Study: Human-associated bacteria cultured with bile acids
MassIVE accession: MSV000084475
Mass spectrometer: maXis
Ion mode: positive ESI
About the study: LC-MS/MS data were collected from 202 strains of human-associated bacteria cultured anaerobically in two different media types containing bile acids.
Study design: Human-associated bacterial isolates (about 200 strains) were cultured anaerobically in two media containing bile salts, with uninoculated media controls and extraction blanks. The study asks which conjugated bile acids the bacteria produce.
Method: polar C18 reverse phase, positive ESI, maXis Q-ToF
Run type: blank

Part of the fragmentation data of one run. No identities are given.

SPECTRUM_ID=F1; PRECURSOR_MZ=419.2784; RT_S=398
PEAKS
  {80.9479, 16.7}
  {83.0122, 12.2}
  {83.0607, 10.6}
  {107.0436, 12.5}
  {123.0401, 8.9}
  {147.0042, 12.5}
  {147.0851, 11.7}
  {184.0725, 10.3}
  {262.8901, 10.8}
  {263.1695, 9.7}
  {342.7975, 10.3}
  {349.1917, 10.3}
  {351.1477, 11.1}
  {364.1481, 6.4}
  {377.2426, 7.2}
  {383.2801, 10.6}
  {419.2748, 100.0}
END

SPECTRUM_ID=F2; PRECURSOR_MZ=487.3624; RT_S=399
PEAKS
  {80.9483, 6.0}
  {82.9456, 5.8}
  {83.0484, 6.3}
  {90.9783, 6.7}
  {158.9633, 5.6}
  {184.8932, 9.5}
  {185.1468, 7.8}
  {200.0422, 4.8}
  {200.2045, 6.3}
  {228.2298, 18.9}
  {229.2374, 7.0}
  {255.2318, 13.0}
  {283.2632, 21.9}
  {376.3319, 6.9}
  {485.2079, 5.0}
  {485.2986, 5.1}
  {485.4708, 6.4}
  {487.3620, 100.0}
END

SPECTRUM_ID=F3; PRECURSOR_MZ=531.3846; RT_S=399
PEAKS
  {90.9782, 20.4}
  {159.0031, 8.3}
  {184.8980, 14.2}
  {188.9746, 5.9}
  {200.9529, 16.4}
  {203.0674, 9.9}
  {264.2710, 8.1}
  {271.1443, 5.5}
  {284.2647, 7.5}
  {315.1825, 6.3}
  {320.2176, 4.5}
  {362.1313, 8.3}
  {463.3526, 7.9}
  {529.3830, 9.7}
  {531.3829, 100.0}
END

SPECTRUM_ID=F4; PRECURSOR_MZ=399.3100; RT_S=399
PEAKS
  {124.9999, 6.6}
  {128.9552, 4.0}
  {136.1232, 3.6}
  {139.0508, 5.6}
  {151.1423, 4.5}
  {184.0724, 10.6}
  {184.8885, 11.6}
  {199.8221, 4.7}
  {224.8762, 3.1}
  {264.2737, 3.4}
  {283.2652, 5.0}
  {292.0817, 3.3}
  {301.2880, 5.5}
  {310.1477, 6.6}
  {331.2237, 5.5}
  {345.0540, 3.7}
  {397.3087, 3.4}
  {399.3084, 100.0}
END

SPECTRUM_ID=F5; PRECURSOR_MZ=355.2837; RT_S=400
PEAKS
  {79.9844, 3.4}
  {97.0444, 4.4}
  {101.0415, 3.6}
  {115.0566, 4.9}
  {129.0708, 4.7}
  {130.9433, 3.8}
  {149.0639, 4.7}
  {184.8886, 10.9}
  {207.1482, 3.6}
  {211.1415, 3.7}
  {213.1695, 4.8}
  {218.8655, 5.5}
  {218.9244, 3.5}
  {222.0251, 3.7}
  {265.2284, 3.3}
  {271.2076, 3.8}
  {287.2387, 3.4}
  {355.2814, 100.0}
END

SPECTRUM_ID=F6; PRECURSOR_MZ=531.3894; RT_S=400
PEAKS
  {90.9743, 10.2}
  {128.9374, 3.1}
  {132.9883, 2.7}
  {136.0595, 2.0}
  {158.9636, 2.1}
  {200.9516, 2.4}
  {214.0551, 2.1}
  {216.9258, 2.3}
  {226.9544, 2.6}
  {302.8577, 2.3}
  {343.2243, 2.9}
  {345.2353, 2.0}
  {346.7832, 2.4}
  {443.0892, 2.3}
  {498.3134, 2.6}
  {529.3630, 6.2}
  {529.8251, 2.5}
  {531.3879, 100.0}
END

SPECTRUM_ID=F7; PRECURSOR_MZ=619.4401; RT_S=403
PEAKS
  {145.0146, 4.7}
  {168.0013, 4.2}
  {270.0034, 5.0}
  {289.9430, 4.8}
  {291.9484, 5.4}
  {333.9476, 4.3}
  {353.9601, 13.8}
  {393.9679, 8.8}
  {413.9653, 5.9}
  {415.9741, 8.6}
  {455.9822, 7.6}
  {457.9900, 4.3}
  {477.9879, 31.3}
  {540.0062, 19.0}
  {541.0006, 5.5}
  {558.0143, 10.5}
  {617.5543, 4.2}
  {619.4398, 100.0}
END

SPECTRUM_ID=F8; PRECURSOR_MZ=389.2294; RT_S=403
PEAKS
  {107.0858, 7.0}
  {127.1333, 6.2}
  {143.0816, 6.4}
  {168.8947, 7.0}
  {179.0986, 9.2}
  {182.8961, 8.7}
  {184.0721, 7.5}
  {184.8896, 17.5}
  {207.0263, 6.2}
  {211.0244, 7.9}
  {225.0437, 19.4}
  {229.0188, 7.9}
  {283.0311, 6.4}
  {287.1323, 6.2}
  {296.3257, 6.6}
  {323.1595, 7.7}
  {387.2871, 7.0}
  {389.2297, 100.0}
END

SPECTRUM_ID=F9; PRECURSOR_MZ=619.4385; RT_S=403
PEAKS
  {144.0804, 4.2}
  {226.9628, 3.6}
  {269.9372, 7.1}
  {287.9426, 3.8}
  {288.9339, 4.5}
  {291.9373, 4.8}
  {331.9524, 4.7}
  {354.9375, 4.0}
  {393.9770, 14.6}
  {413.9794, 6.4}
  {415.9816, 5.4}
  {475.9934, 3.7}
  {477.9858, 13.8}
  {524.6783, 4.0}
  {540.0052, 35.0}
  {558.0172, 6.5}
  {616.5883, 3.3}
  {619.4394, 100.0}
END

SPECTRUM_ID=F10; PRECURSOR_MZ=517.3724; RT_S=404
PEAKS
  {84.0670, 5.9}
  {128.9524, 15.4}
  {177.0543, 5.1}
  {223.0632, 10.9}
  {224.8798, 8.1}
  {225.0392, 6.8}
  {254.9799, 5.0}
  {268.8656, 5.5}
  {281.0545, 5.1}
  {293.1140, 6.5}
  {299.0558, 7.2}
  {422.8416, 5.7}
  {429.3024, 5.3}
  {471.3540, 6.1}
  {476.3021, 5.5}
  {477.2013, 5.1}
  {514.1052, 5.3}
  {517.3712, 100.0}
END

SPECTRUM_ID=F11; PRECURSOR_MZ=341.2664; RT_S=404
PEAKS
  {118.9708, 5.0}
  {124.9975, 5.1}
  {127.0770, 4.0}
  {133.0993, 3.5}
  {135.1136, 3.3}
  {136.1196, 4.0}
  {197.1215, 4.3}
  {227.0921, 5.1}
  {295.0844, 5.0}
  {298.2699, 4.2}
  {304.3076, 3.3}
  {339.3481, 4.3}
  {341.2647, 100.0}
END

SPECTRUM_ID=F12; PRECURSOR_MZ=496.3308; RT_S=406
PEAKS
  {83.0644, 12.1}
  {90.9751, 47.3}
  {156.9860, 11.7}
  {158.9646, 100.0}
  {196.0658, 10.7}
  {226.9496, 81.9}
  {230.9152, 9.5}
  {243.8472, 8.4}
  {246.8661, 9.3}
  {250.8780, 11.3}
  {253.8701, 10.3}
  {371.1746, 6.8}
  {413.1734, 7.4}
  {493.2264, 12.1}
  {493.3143, 14.6}
  {494.2394, 8.2}
  {494.3198, 7.6}
  {496.3309, 38.1}
END

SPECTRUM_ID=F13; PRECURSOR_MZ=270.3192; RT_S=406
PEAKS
  {119.0828, 6.8}
  {148.8957, 3.5}
  {150.1043, 4.1}
  {164.0906, 5.7}
  {184.2073, 5.5}
  {186.2226, 32.7}
  {187.2314, 5.5}
  {225.1023, 3.9}
  {228.2676, 5.0}
  {254.2447, 4.8}
  {256.2598, 4.6}
  {270.3157, 100.0}
END

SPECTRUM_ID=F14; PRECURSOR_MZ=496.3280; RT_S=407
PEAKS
  {90.9758, 33.2}
  {158.9647, 100.0}
  {166.9505, 6.5}
  {200.2014, 9.9}
  {214.2421, 10.6}
  {226.9498, 86.2}
  {230.2521, 10.6}
  {241.2654, 9.5}
  {291.8972, 6.9}
  {294.8658, 7.5}
  {346.7893, 9.7}
  {421.1925, 9.9}
  {425.7579, 7.3}
  {433.2531, 9.9}
  {493.2725, 11.2}
  {494.2155, 10.3}
  {494.4590, 7.5}
  {496.3342, 32.3}
END

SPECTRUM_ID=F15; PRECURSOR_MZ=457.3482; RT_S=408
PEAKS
  {90.9717, 6.5}
  {140.9612, 6.6}
  {170.0876, 5.7}
  {184.8922, 29.3}
  {185.8929, 5.4}
  {214.2055, 5.9}
  {225.9165, 8.2}
  {230.2157, 7.9}
  {242.8507, 6.5}
  {252.8801, 12.2}
  {354.2237, 4.3}
  {375.2459, 4.4}
  {388.4120, 7.2}
  {409.0865, 4.4}
  {455.2415, 4.6}
  {455.3245, 6.2}
  {455.4795, 5.1}
  {457.3508, 100.0}
END

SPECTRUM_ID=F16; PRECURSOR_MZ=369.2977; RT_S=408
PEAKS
  {105.0679, 10.9}
  {184.0750, 8.5}
  {184.8883, 30.9}
  {185.8845, 7.2}
  {186.8847, 8.3}
  {200.9581, 10.1}
  {209.0821, 7.9}
  {229.1574, 8.8}
  {263.2280, 9.8}
  {268.2516, 4.6}
  {325.3560, 8.5}
  {365.7960, 5.7}
  {369.2995, 100.0}
END

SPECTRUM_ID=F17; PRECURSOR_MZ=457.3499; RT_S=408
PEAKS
  {145.0687, 3.7}
  {184.8900, 23.0}
  {184.9825, 7.0}
  {192.0987, 3.7}
  {225.0402, 2.1}
  {240.2342, 2.8}
  {264.2706, 3.7}
  {270.2632, 4.7}
  {275.1104, 3.8}
  {316.0096, 3.8}
  {317.7680, 5.2}
  {318.2246, 6.1}
  {321.8562, 3.7}
  {413.1944, 3.2}
  {430.7735, 4.2}
  {437.2028, 2.6}
  {455.3096, 2.5}
  {457.3477, 100.0}
END

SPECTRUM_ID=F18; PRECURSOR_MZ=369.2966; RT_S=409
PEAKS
  {121.1002, 6.9}
  {137.0588, 5.7}
  {146.0924, 5.1}
  {166.0659, 5.4}
  {184.8871, 11.8}
  {197.0635, 7.4}
  {228.1325, 5.6}
  {262.8723, 9.0}
  {266.9987, 16.9}
  {267.7778, 5.7}
  {283.0359, 7.0}
  {285.0070, 13.9}
  {285.2165, 7.0}
  {299.0552, 12.6}
  {321.1451, 7.0}
  {344.0554, 7.5}
  {367.2094, 6.1}
  {369.2976, 100.0}
END

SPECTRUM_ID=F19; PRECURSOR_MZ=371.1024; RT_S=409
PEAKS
  {90.9733, 9.5}
  {133.0116, 11.2}
  {149.0471, 31.9}
  {174.0327, 10.2}
  {254.8994, 10.0}
  {267.0000, 36.7}
  {268.0013, 14.0}
  {270.9694, 11.6}
  {281.0504, 12.6}
  {285.0113, 39.5}
  {286.0118, 18.6}
  {299.0603, 53.0}
  {355.0662, 24.2}
  {355.2273, 10.7}
  {356.0853, 10.7}
  {368.4196, 23.7}
  {369.2629, 36.3}
  {369.2967, 100.0}
END

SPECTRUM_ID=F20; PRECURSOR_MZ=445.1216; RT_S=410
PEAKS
  {128.9542, 8.3}
  {147.0623, 4.0}
  {149.0449, 8.2}
  {185.0447, 3.1}
  {186.8847, 3.4}
  {225.0383, 6.5}
  {239.0962, 3.9}
  {242.8427, 4.5}
  {260.8792, 3.8}
  {261.1310, 3.7}
  {262.8691, 3.5}
  {280.9770, 3.1}
  {299.1529, 3.5}
  {315.1915, 2.6}
  {359.0224, 4.3}
  {364.2295, 2.7}
  {439.8310, 5.7}
  {443.3355, 100.0}
END

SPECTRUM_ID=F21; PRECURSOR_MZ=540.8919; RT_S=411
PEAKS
  {90.9759, 3.7}
  {127.0886, 3.8}
  {184.8871, 7.8}
  {200.9542, 100.0}
  {201.9537, 10.7}
  {226.9516, 6.9}
  {252.9504, 4.0}
  {256.2619, 24.8}
  {257.2670, 3.7}
  {283.2601, 6.9}
  {284.2913, 16.2}
  {285.2962, 5.5}
  {294.8642, 4.0}
  {313.3027, 3.7}
  {334.9677, 4.3}
  {336.9277, 8.2}
  {538.2756, 5.2}
  {538.3088, 4.3}
END

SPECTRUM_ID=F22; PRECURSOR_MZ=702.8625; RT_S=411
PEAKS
  {90.9744, 7.9}
  {104.1089, 6.3}
  {124.9980, 7.0}
  {158.9639, 37.8}
  {184.0736, 93.3}
  {226.9519, 100.0}
  {227.9630, 8.0}
  {252.8690, 6.6}
  {294.8708, 10.0}
  {294.9418, 11.9}
  {362.8540, 10.8}
  {362.9227, 9.1}
  {363.8539, 6.3}
  {377.2554, 7.6}
  {413.8376, 7.9}
  {430.9127, 12.9}
  {614.2517, 6.2}
  {639.0847, 7.3}
END

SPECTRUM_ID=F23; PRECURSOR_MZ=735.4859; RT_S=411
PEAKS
  {86.0972, 5.1}
  {166.0699, 3.2}
  {184.0734, 100.0}
  {184.1298, 2.9}
  {185.0759, 5.6}
  {200.9488, 3.0}
  {200.9681, 3.9}
  {204.0900, 3.0}
  {226.9429, 3.1}
  {252.8751, 3.6}
  {336.9023, 4.5}
  {362.9243, 3.5}
  {462.8817, 3.0}
  {476.9493, 3.8}
  {667.5593, 3.0}
  {674.4855, 3.0}
  {691.5163, 3.0}
  {735.4905, 23.5}
END

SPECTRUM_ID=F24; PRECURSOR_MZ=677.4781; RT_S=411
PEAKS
  {83.0620, 6.3}
  {125.0086, 5.3}
  {132.9852, 5.3}
  {137.1307, 4.9}
  {158.9632, 6.2}
  {162.9164, 5.0}
  {200.9510, 100.0}
  {226.9563, 4.5}
  {284.8058, 5.2}
  {294.0361, 4.5}
  {318.8731, 5.9}
  {336.9253, 22.7}
  {337.9324, 8.1}
  {401.3172, 5.2}
  {404.9142, 5.9}
  {426.8254, 5.9}
  {459.2963, 4.4}
  {677.4857, 20.8}
END

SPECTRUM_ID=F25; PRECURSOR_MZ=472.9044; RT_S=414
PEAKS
  {90.9756, 5.3}
  {98.0691, 7.6}
  {105.9826, 8.3}
  {132.9827, 5.8}
  {135.0066, 11.3}
  {181.1179, 5.5}
  {182.8924, 6.6}
  {190.9108, 8.0}
  {200.9526, 43.1}
  {267.1001, 5.1}
  {293.1318, 6.5}
  {331.2605, 5.6}
  {340.1785, 6.1}
  {365.0891, 7.6}
  {401.8462, 5.6}
  {415.2800, 5.6}
  {432.1422, 6.3}
  {471.3318, 100.0}
END

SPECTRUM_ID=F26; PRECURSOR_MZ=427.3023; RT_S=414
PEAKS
  {90.9765, 100.0}
  {95.0875, 12.6}
  {158.9646, 78.2}
  {184.8931, 18.6}
  {185.0748, 5.3}
  {187.0767, 9.8}
  {189.0153, 7.0}
  {203.1405, 7.5}
  {226.9499, 7.3}
  {271.1750, 6.6}
  {322.2146, 8.7}
  {358.1506, 6.6}
  {375.3280, 6.0}
  {382.3393, 7.5}
  {385.2286, 8.3}
  {392.2126, 8.7}
  {424.6898, 7.3}
  {427.3028, 93.8}
END

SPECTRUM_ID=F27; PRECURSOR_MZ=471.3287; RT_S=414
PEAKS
  {89.0578, 4.8}
  {90.9778, 12.0}
  {122.9447, 6.0}
  {128.9555, 9.0}
  {132.9847, 4.6}
  {140.0706, 5.1}
  {184.8927, 6.6}
  {200.9553, 39.7}
  {203.0273, 7.3}
  {212.1708, 4.8}
  {214.1279, 4.8}
  {225.1063, 5.3}
  {225.8812, 4.9}
  {230.2457, 6.2}
  {253.8789, 4.9}
  {275.1048, 5.1}
  {283.2563, 5.6}
  {471.3326, 100.0}
END

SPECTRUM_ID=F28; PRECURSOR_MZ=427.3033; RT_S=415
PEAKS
  {81.0686, 6.6}
  {90.9768, 73.2}
  {135.1175, 5.6}
  {158.9628, 56.0}
  {171.0033, 4.7}
  {176.9733, 5.1}
  {183.0986, 5.0}
  {184.0761, 6.3}
  {189.0120, 4.7}
  {201.1298, 6.4}
  {226.9514, 34.8}
  {323.1452, 7.0}
  {327.2272, 6.2}
  {369.2321, 5.2}
  {371.2813, 6.2}
  {380.9354, 4.7}
  {404.9232, 5.9}
  {427.3033, 100.0}
END

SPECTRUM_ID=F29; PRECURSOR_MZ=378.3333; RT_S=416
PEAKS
  {90.9760, 7.7}
  {107.9691, 9.2}
  {128.8837, 8.4}
  {128.9544, 8.7}
  {129.0481, 14.8}
  {161.0907, 11.9}
  {192.9879, 10.8}
  {242.8435, 9.8}
  {277.1469, 9.0}
  {281.1673, 10.0}
  {311.1196, 10.3}
  {311.2457, 5.3}
  {313.2169, 14.0}
  {332.2739, 9.2}
  {343.2246, 8.7}
  {359.3073, 12.7}
  {376.3262, 8.4}
  {378.3318, 100.0}
END

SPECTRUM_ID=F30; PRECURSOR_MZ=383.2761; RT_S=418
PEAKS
  {80.9518, 5.0}
  {81.9999, 3.8}
  {165.0891, 4.7}
  {182.8909, 3.8}
  {184.8939, 4.4}
  {195.2103, 4.8}
  {245.1129, 4.4}
  {270.0544, 4.3}
  {293.1320, 2.3}
  {295.1483, 2.9}
  {381.2151, 4.0}
  {383.2790, 100.0}
END

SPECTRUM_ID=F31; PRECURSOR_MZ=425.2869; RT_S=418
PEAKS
  {90.9732, 6.3}
  {140.9609, 7.4}
  {167.1055, 5.8}
  {171.0033, 6.6}
  {184.0700, 9.1}
  {184.8839, 4.2}
  {186.8974, 7.1}
  {242.8420, 5.2}
  {270.9597, 5.3}
  {301.1343, 7.8}
  {319.2258, 5.5}
  {340.0260, 6.1}
  {353.2094, 6.8}
  {377.2481, 7.9}
  {382.2265, 6.1}
  {423.2818, 5.3}
  {425.2883, 100.0}
END

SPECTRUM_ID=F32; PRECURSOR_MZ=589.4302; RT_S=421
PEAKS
  {158.9650, 22.2}
  {184.8909, 28.1}
  {184.9728, 12.6}
  {193.0827, 12.6}
  {200.9552, 9.6}
  {226.9490, 10.6}
  {249.9292, 10.1}
  {252.8768, 22.2}
  {315.1921, 10.3}
  {320.8641, 23.6}
  {342.8147, 12.6}
  {388.8592, 12.8}
  {418.9701, 9.4}
  {475.1661, 9.9}
  {545.3915, 10.3}
  {548.2433, 13.5}
  {571.4450, 11.6}
  {589.4316, 100.0}
END

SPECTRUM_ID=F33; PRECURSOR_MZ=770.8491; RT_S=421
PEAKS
  {90.9751, 10.4}
  {158.9656, 10.4}
  {159.9700, 5.4}
  {184.0758, 9.8}
  {200.9529, 14.7}
  {226.9528, 100.0}
  {232.9077, 3.3}
  {263.2451, 3.3}
  {294.9400, 5.4}
  {295.9417, 3.8}
  {298.9779, 3.6}
  {362.8624, 3.4}
  {362.9298, 32.3}
  {430.8518, 3.8}
  {430.9158, 15.1}
  {437.1990, 4.6}
  {547.5341, 3.8}
  {733.0160, 4.5}
END
